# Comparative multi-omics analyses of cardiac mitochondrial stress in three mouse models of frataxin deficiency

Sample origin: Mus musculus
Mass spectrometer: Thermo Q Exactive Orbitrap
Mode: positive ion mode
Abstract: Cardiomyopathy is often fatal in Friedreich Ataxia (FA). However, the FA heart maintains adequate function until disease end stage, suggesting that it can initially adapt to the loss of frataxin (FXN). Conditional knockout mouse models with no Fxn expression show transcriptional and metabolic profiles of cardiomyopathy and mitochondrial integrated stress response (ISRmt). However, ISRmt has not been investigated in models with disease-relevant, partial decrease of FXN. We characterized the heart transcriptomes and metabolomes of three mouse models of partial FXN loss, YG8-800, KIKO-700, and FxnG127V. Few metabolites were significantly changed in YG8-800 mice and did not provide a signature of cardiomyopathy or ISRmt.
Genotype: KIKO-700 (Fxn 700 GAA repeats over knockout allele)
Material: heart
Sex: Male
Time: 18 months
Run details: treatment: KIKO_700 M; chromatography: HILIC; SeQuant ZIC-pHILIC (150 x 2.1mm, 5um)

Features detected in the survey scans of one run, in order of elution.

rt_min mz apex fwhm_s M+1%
15.84 358.201 1.7e5 18 17
15.84 234.077 1.6e5 285 -
15.84 229.103 6.4e4 23 -
15.84 413.165 3.0e4 19 -
15.84 307.161 2.5e4 19 -
15.86 291.113 7.6e4 23 -
15.86 598.069 5.5e4 16 -
15.86 249.103 3.4e4 22 -
15.88 102.091 9.1e4 165 -
15.90 483.006 2.6e4 31 -
15.95 133.076 3.2e4 140 -
16.04 190.050 4.0e4 289 -
16.04 207.077 2.8e4 279 -
16.09 107.070 3.0e4 346 -
16.13 195.123 7.2e4 376 -
16.15 175.113 6.0e4 7 -
16.15 114.063 2.6e4 19 -
16.24 175.131 2.6e4 26 -
16.27 158.093 2.0e5 20 -
16.27 295.078 1.1e5 23 -
16.27 317.060 8.2e4 27 -
16.27 179.090 4.4e4 24 -
16.27 180.045 3.4e4 260 -
16.27 167.118 2.8e4 293 -
16.27 257.109 2.7e4 19 -
16.29 219.083 2.0e5 24 -
16.29 222.001 4.4e4 169 -
16.29 319.120 3.1e4 27 -
16.29 70.065 2.9e4 34 -
16.31 176.117 2.1e5 26 -
16.31 386.207 5.2e4 24 -
16.31 355.086 4.9e4 24 -
16.31 314.114 2.8e4 24 -
16.31 222.113 2.8e4 293 -
16.33 175.125 7.7e4 22 -
16.33 151.050 2.9e4 326 -
16.33 295.069 2.6e4 24 -
16.36 175.109 5.4e4 30 -
16.38 130.098 3.3e5 28 6
16.42 114.063 2.5e4 9 -
16.45 173.104 2.7e4 26 -
16.47 127.098 2.3e5 28 -
16.47 225.072 1.0e5 255 -
16.47 74.071 9.1e4 91 -
16.47 114.069 6.1e4 8 -
16.47 129.114 2.8e4 30 -
16.47 148.039 2.5e4 294 -
16.47 197.092 2.5e4 308 -
16.56 114.070 2.7e4 33 -
16.58 140.071 5.1e4 362 -
16.58 223.058 4.8e4 272 -
16.58 183.062 4.7e4 256 -
16.58 199.039 4.6e4 247 -
16.58 139.018 4.0e4 268 -
16.58 610.185 2.6e4 313 -
16.60 189.135 9.2e4 26 -
16.60 149.060 7.0e4 341 -
16.60 135.055 5.9e4 355 -
16.60 176.071 3.3e4 171 -
16.60 193.002 3.3e4 300 -
16.67 140.002 9.4e4 276 -
16.67 293.989 3.8e4 101 -
16.72 124.024 2.6e4 276 -
16.74 275.978 5.9e4 94 -
16.74 264.012 4.5e4 110 -
16.74 240.012 4.1e4 136 -
16.74 127.062 2.6e4 65 -
16.90 220.926 3.5e4 106 -
16.90 239.128 3.2e4 316 -
16.90 331.945 2.7e4 91 -
16.97 307.019 3.3e4 96 -
16.97 456.859 2.8e4 94 -
16.99 166.052 5.7e4 147 -
17.08 116.082 2.9e4 53 -
17.08 192.066 2.6e4 303 -
17.08 179.995 2.5e4 94 -
17.17 211.097 4.5e4 255 -
17.17 351.938 3.2e4 83 -
17.19 298.944 8.9e4 91 -
17.19 454.870 4.4e4 69 -
17.19 154.086 3.7e4 350 -
17.19 191.082 3.0e4 351 -
17.19 180.904 2.5e4 64 -
17.26 107.967 4.0e4 57 -
17.26 198.001 4.0e4 92 -
17.29 162.034 6.0e4 143 -
17.33 134.071 5.4e4 348 -
17.35 75.055 3.2e4 351 -
17.35 114.111 2.9e4 290 -
17.38 134.060 3.2e4 147 -
17.38 184.046 3.1e4 246 -
17.40 183.975 1.2e5 167 -
17.40 329.006 5.2e4 79 -
17.40 146.019 3.9e4 29 -
17.40 245.071 3.5e4 91 -
17.40 144.928 3.4e4 48 -
17.40 344.985 3.2e4 26 -
17.40 187.038 2.9e4 95 -
17.40 476.853 2.9e4 55 -
17.40 376.892 2.9e4 64 -
